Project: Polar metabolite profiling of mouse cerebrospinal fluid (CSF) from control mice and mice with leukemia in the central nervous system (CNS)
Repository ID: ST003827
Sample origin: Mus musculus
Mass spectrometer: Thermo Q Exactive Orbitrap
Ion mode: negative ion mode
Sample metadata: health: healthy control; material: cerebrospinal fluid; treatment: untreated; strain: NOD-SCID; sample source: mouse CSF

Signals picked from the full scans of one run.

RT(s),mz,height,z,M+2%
184,194.046,1.1e6,-,-
184,166.051,1.0e6,-,-
184,229.035,9.1e5,-,-
184,370.973,8.9e5,2,-
184,408.006,8.1e5,-,-
184,149.001,6.8e5,-,-
184,464.993,4.6e5,-,-
185,179.989,8.7e5,-,-
187,442.933,1.1e6,-,-
187,399.943,5.4e5,-,-
187,220.019,4.4e6,-,-
187,151.005,1.6e6,-,-
187,122.033,1.3e6,-,-
187,178.986,1.2e6,-,-
187,286.178,1.1e6,-,-
187,315.036,1.1e6,-,-
187,178.984,1.0e6,-,-
187,187.098,9.7e5,-,-
187,165.019,8.3e5,-,-
187,125.900,7.3e5,-,-
187,287.041,7.0e5,-,-
187,270.062,6.1e5,-,-
187,289.029,6.1e5,-,-
187,139.051,6.0e5,-,-
187,408.997,4.8e5,-,-
187,481.063,4.7e5,-,-
187,289.057,4.6e5,-,-
188,366.970,1.1e6,-,-
189,182.046,7.8e5,-,-
189,211.025,7.5e5,-,-
189,105.936,7.3e5,-,-
189,399.058,4.7e5,-,-
190,415.007,1.4e6,-,-
190,154.999,9.8e5,-,-
190,221.801,7.6e5,-,-
190,168.030,7.3e5,-,-
190,165.993,6.6e5,-,-
190,255.051,5.1e5,-,-
190,522.854,5.0e5,-,-
190,132.868,4.8e5,-,-
190,535.078,4.7e5,1,-
192,123.902,2.0e6,-,-
192,106.996,1.7e6,-,-
192,362.994,1.6e6,-,-
192,275.013,1.4e6,-,-
192,124.040,1.0e6,-,-
192,214.833,9.0e5,-,-
192,339.029,8.6e5,-,-
192,125.900,8.5e5,-,-
192,347.968,7.2e5,-,-
192,149.000,6.9e5,-,-
192,371.018,5.7e5,-,-
193,533.992,3.5e6,1,-
193,154.015,1.4e6,-,-
193,223.798,1.1e6,-,-
193,110.025,8.8e5,-,-
193,209.057,8.6e5,-,-
193,491.885,7.1e5,-,-
193,307.068,6.0e5,-,-
193,225.796,5.4e5,-,-
195,199.983,1.8e6,-,-
195,166.897,1.3e6,-,-
195,212.835,7.7e5,-,-
197,117.056,4.0e6,-,-
197,198.041,2.0e6,-,-
197,492.877,1.0e6,-,-
197,131.035,6.3e5,-,-
197,147.066,6.3e5,-,-
197,295.886,6.3e5,-,-
197,286.920,4.8e5,-,-
198,113.036,2.9e6,-,-
198,154.051,8.6e5,-,-
198,386.816,5.6e5,-,-
200,223.025,2.6e6,-,-
200,259.046,1.7e6,1,-
200,199.025,1.3e6,-,-
200,378.989,1.3e6,1,-
200,165.997,9.6e5,-,-
200,76.970,5.2e5,-,-
201,490.882,3.9e6,-,-
201,413.030,6.5e5,-,-
201,171.030,1.2e6,-,-
201,179.056,8.2e5,-,-
201,245.067,6.6e5,-,-
201,196.062,6.5e5,-,-
203,392.987,3.9e6,-,-
203,383.966,3.4e6,-,-
203,107.991,3.0e6,-,-
203,140.035,7.4e5,-,-
203,428.041,5.0e5,-,-
203,208.850,4.7e5,-,-
204,458.943,5.0e5,-,-
205,161.009,4.7e6,-,-
205,461.908,2.2e6,-,-
205,290.979,1.8e6,-,-
205,71.014,1.6e6,-,-
205,214.120,1.2e6,-,-
205,393.990,6.6e5,-,-
205,298.943,6.4e5,-,-
206,225.041,1.1e6,-,-
206,99.009,3.3e6,-,-
206,462.900,1.0e6,-,-
206,179.000,9.0e5,-,-
208,257.030,2.4e6,-,-
208,396.999,1.3e6,-,-
208,167.035,9.2e5,-,-
208,180.996,7.8e5,-,-
208,215.056,7.5e5,-,-
208,136.033,6.7e5,-,-
208,237.052,5.5e5,-,-
208,426.899,5.5e5,-,-
208,144.067,5.3e5,-,-
208,384.969,5.2e5,-,-
209,275.041,4.3e6,1,-
209,122.003,1.9e6,-,-
209,151.051,1.6e6,-,-
209,228.052,1.1e6,-,-
209,414.920,7.8e5,1,-
209,165.056,7.1e5,-,-
209,133.994,6.4e5,-,-
209,177.997,6.0e5,-,-
209,149.000,5.4e5,-,-
209,126.020,4.6e5,-,-
211,584.909,8.1e5,1,32
211,260.923,1.3e6,-,-
211,886.859,8.1e5,1,-
211,129.031,7.6e5,-,-
211,126.987,7.6e5,-,-
211,125.900,6.9e5,-,-
211,320.973,6.6e5,-,-
211,367.981,6.1e5,-,-
211,139.963,5.6e5,-,-
211,169.062,4.7e5,-,-
211,95.014,4.6e5,-,-
213,319.970,3.5e6,-,-
213,149.994,7.0e5,-,-
213,348.981,6.7e5,-,-
213,112.040,6.7e5,-,-
213,167.994,6.6e5,-,-
213,553.940,6.5e5,-,-
213,133.041,6.1e5,-,-
213,368.975,6.0e5,-,-
213,458.876,5.0e5,-,-
214,573.363,4.7e5,-,-
214,274.985,3.7e6,-,-
214,412.955,3.7e6,-,-
214,552.936,2.4e6,-,-
214,213.004,1.5e6,-,-
214,151.963,1.5e6,-,-
214,204.088,1.3e6,-,-
214,151.998,1.1e6,-,-
214,183.066,9.3e5,-,-
214,855.889,9.1e5,-,-
214,216.933,8.5e5,-,-
214,400.949,6.5e5,-,-
214,876.868,5.1e5,-,-
215,448.920,7.0e5,-,-
216,170.958,1.9e6,-,-
216,385.042,1.6e6,-,-
216,153.007,1.3e6,-,-
216,322.981,1.0e6,-,-
216,426.977,9.6e5,-,-
216,546.961,8.4e5,-,-
216,413.959,7.4e5,-,-
216,427.176,5.3e5,-,-
216,302.967,5.2e5,-,-
217,94.981,5.6e6,-,-
217,153.067,3.3e6,-,-
217,854.887,2.8e6,-,-
217,111.056,2.5e6,-,-
217,143.083,8.3e5,-,-
217,275.988,5.8e5,-,-
217,187.960,5.6e5,-,-
219,153.992,4.5e6,-,-
219,123.056,3.8e6,-,-
219,152.971,2.2e6,-,-
219,426.962,1.9e6,-,-
219,522.959,1.6e6,-,-
219,138.968,1.1e6,-,-
219,227.067,9.8e5,-,-
219,168.966,8.6e5,-,-
219,111.020,8.3e5,-,-
219,125.024,8.3e5,-,-
219,426.705,6.6e5,-,-
219,380.057,5.7e5,-,-
220,521.967,2.2e6,-,-
220,213.012,1.1e6,-,-
222,426.908,3.4e6,-,-
222,150.986,1.3e6,-,-
222,185.046,1.1e6,-,-
222,127.972,9.8e5,-,-
222,183.078,8.3e5,-,-
222,169.014,6.6e5,-,-
222,426.985,6.1e5,-,-
222,335.947,5.5e5,-,-
222,155.963,5.2e5,-,-
222,230.962,5.1e5,-,-
222,243.051,5.0e5,-,-
224,153.992,4.3e6,-,-
224,294.961,4.0e6,-,-
224,340.954,2.8e6,-,-
224,114.968,1.6e6,-,-
224,111.994,1.4e6,-,-
224,430.940,1.2e6,-,-
224,426.899,1.1e6,-,-
224,106.736,8.2e5,-,-
224,290.957,5.3e5,-,-
225,289.954,3.4e6,-,-
225,430.928,2.6e6,-,-
225,136.004,2.6e6,-,-
225,127.004,2.2e6,-,-
225,109.041,1.2e6,-,-
225,167.989,9.8e5,-,-
225,395.179,9.0e5,-,-
225,229.035,8.5e5,-,-
225,291.949,7.9e5,-,-
225,258.094,5.5e5,-,-
227,267.032,2.1e6,-,-
227,83.014,1.7e6,-,-
227,102.028,1.2e6,-,-
227,322.989,6.5e5,-,-
228,291.957,3.2e6,-,-
228,73.029,5.6e6,-,-
228,87.009,2.9e6,-,-
228,395.172,1.9e6,-,-
228,184.062,9.5e5,-,-
228,138.002,8.3e5,-,-
230,212.965,3.9e6,-,-
230,123.009,2.2e6,-,-
230,229.954,1.6e6,-,-
230,383.952,1.6e6,-,-
230,229.993,1.0e6,-,-
230,308.960,8.8e5,-,-
230,532.978,8.0e5,-,-
230,91.700,6.3e5,-,-
231,619.959,1.0e6,-,-
232,155.967,3.3e6,-,-
232,353.975,1.7e6,-,-
232,131.024,1.3e6,-,-
232,87.995,9.7e5,-,-
232,396.934,9.2e5,-,-
232,291.949,7.6e5,-,-
233,156.959,3.6e6,-,-
233,142.963,2.7e6,-,-
233,426.968,2.1e6,-,-
233,394.916,1.7e6,-,-
233,261.959,1.5e6,-,-
233,529.964,1.2e6,-,-
233,105.022,1.1e6,-,-
233,151.051,9.5e5,-,-
233,620.954,8.5e5,-,-
234,395.178,2.2e6,-,-
234,395.016,8.3e5,-,-
235,128.964,1.5e6,-,-
235,214.987,1.1e6,-,-
235,366.970,7.1e5,-,-
235,322.989,6.9e5,-,-
235,257.867,6.2e5,-,-
236,155.976,1.1e6,-,-
238,106.996,5.1e6,-,-
238,812.923,2.8e6,-,-
238,384.944,1.7e6,-,-
238,214.995,1.5e6,-,-
238,134.007,1.3e6,-,-
238,229.993,1.3e6,-,-
239,306.967,2.2e6,-,-
239,824.911,4.2e6,-,-
239,586.933,3.3e6,-,-
239,138.968,1.7e6,-,-
239,310.978,1.6e6,-,-
241,618.957,4.0e6,-,-
241,185.961,1.9e6,-,-
241,168.046,1.2e6,-,-
242,394.924,3.0e6,-,-
243,394.758,3.8e6,-,-
243,257.872,3.0e6,-,-
243,228.996,1.8e6,-,-
243,302.015,1.3e6,-,-
243,275.014,1.2e6,-,-
244,145.014,4.0e6,-,-
244,416.948,2.6e6,-,-
244,214.987,2.6e6,-,-
244,156.996,1.4e6,-,-
244,243.990,1.2e6,-,-
244,139.023,1.1e6,-,-
244,261.989,1.1e6,-,-
246,262.983,2.5e6,-,-
246,258.004,2.3e6,-,-
246,384.944,1.2e6,-,-
247,258.094,3.3e6,-,-
249,98.743,4.6e6,-,-
249,230.947,2.7e6,-,-
249,394.762,2.6e6,-,-
249,261.990,2.2e6,-,-
249,340.954,1.8e6,-,-
249,184.023,1.8e6,-,-
249,302.015,1.2e6,-,-
250,394.878,1.6e6,-,-
251,228.008,2.4e6,-,-
252,395.023,1.4e6,-,-
252,394.757,4.2e6,-,-
252,257.872,3.6e6,-,-
252,87.996,3.4e6,-,-
252,395.181,3.3e6,-,-
252,395.996,2.9e6,-,-
252,198.002,2.3e6,-,-
252,229.016,2.0e6,-,-
252,259.963,1.3e6,-,-
252,383.952,8.9e5,-,-
254,257.960,3.8e6,-,-
255,395.016,1.5e6,-,-
255,394.916,2.4e6,-,-
257,154.996,3.5e6,-,-
257,305.979,2.1e6,-,-
257,127.004,2.0e6,-,-
257,348.012,1.8e6,-,-
258,256.974,4.3e6,-,-
258,258.091,4.0e6,-,-
258,395.173,3.7e6,-,-
258,307.004,3.1e6,-,-
258,243.985,1.8e6,-,-
258,228.996,1.5e6,-,-
258,149.998,1.4e6,-,-
258,243.990,1.0e6,-,-
260,306.843,6.0e5,-,-
260,168.984,4.8e6,-,-
260,261.973,4.0e6,-,-
260,225.997,3.9e6,-,-
260,262.983,3.0e6,-,-
260,82.996,2.6e6,-,-
260,212.018,1.8e6,-,-
262,181.992,3.3e6,-,-
262,214.987,2.5e6,-,-
263,307.000,1.6e6,-,-
263,174.002,2.5e6,-,-
263,214.995,2.5e6,-,-
265,257.959,3.7e6,-,-
265,234.970,2.3e6,-,-
265,293.968,1.2e6,-,-
266,154.995,3.8e6,-,-
266,394.763,2.4e6,-,-
266,184.023,2.4e6,-,-
266,261.989,1.8e6,-,-
266,307.129,1.3e6,-,-
268,162.002,4.8e6,-,-
268,212.984,3.4e6,-,-
268,202.987,2.4e6,-,-
270,394.757,5.0e6,-,-
270,262.983,2.9e6,-,-
270,112.987,2.7e6,-,-
270,94.996,2.6e6,-,-
270,205.974,2.1e6,-,-
270,226.009,1.8e6,-,-
271,257.870,5.0e6,-,-
271,189.992,2.1e6,-,-
271,394.909,1.6e6,-,-
271,241.975,1.3e6,-,-
272,258.999,9.4e5,-,-
273,211.025,5.5e6,-,-
273,257.872,4.7e6,-,-
273,154.996,4.2e6,-,-
273,82.996,2.2e6,-,-
273,243.990,1.3e6,-,-
274,164.018,4.5e6,-,-
274,124.987,4.5e6,-,-
274,259.970,3.8e6,-,-
274,181.992,2.3e6,-,-
276,258.091,4.4e6,-,-
276,257.869,3.8e6,-,-
276,395.171,3.7e6,-,-
276,232.986,3.7e6,-,-
276,394.751,3.6e6,-,-
276,228.008,1.9e6,-,-
276,233.977,1.3e6,-,-
277,303.966,5.7e5,-,-
277,228.979,4.7e6,-,-
277,123.986,3.6e6,-,-
279,75.009,3.6e6,-,-
279,229.016,2.5e6,-,-
281,261.973,5.1e6,-,-
281,278.984,4.5e6,-,-
281,111.994,4.1e6,-,-
281,234.970,2.4e6,-,-
281,261.989,1.8e6,-,-
281,245.039,1.3e6,-,-
282,257.870,5.2e6,-,-
282,201.021,3.4e6,-,-
284,394.924,5.3e6,-,-
284,395.942,3.1e6,-,-
284,88.106,2.6e6,-,-
284,230.994,2.5e6,-,-
284,88.105,2.4e6,-,-
284,228.008,1.9e6,-,-
284,78.906,1.8e6,-,-
284,394.878,1.5e6,-,-
285,395.175,5.0e6,-,-
285,812.922,3.6e6,-,-
287,394.750,2.2e6,-,-
287,175.010,4.7e6,-,-
287,394.761,4.3e6,-,-
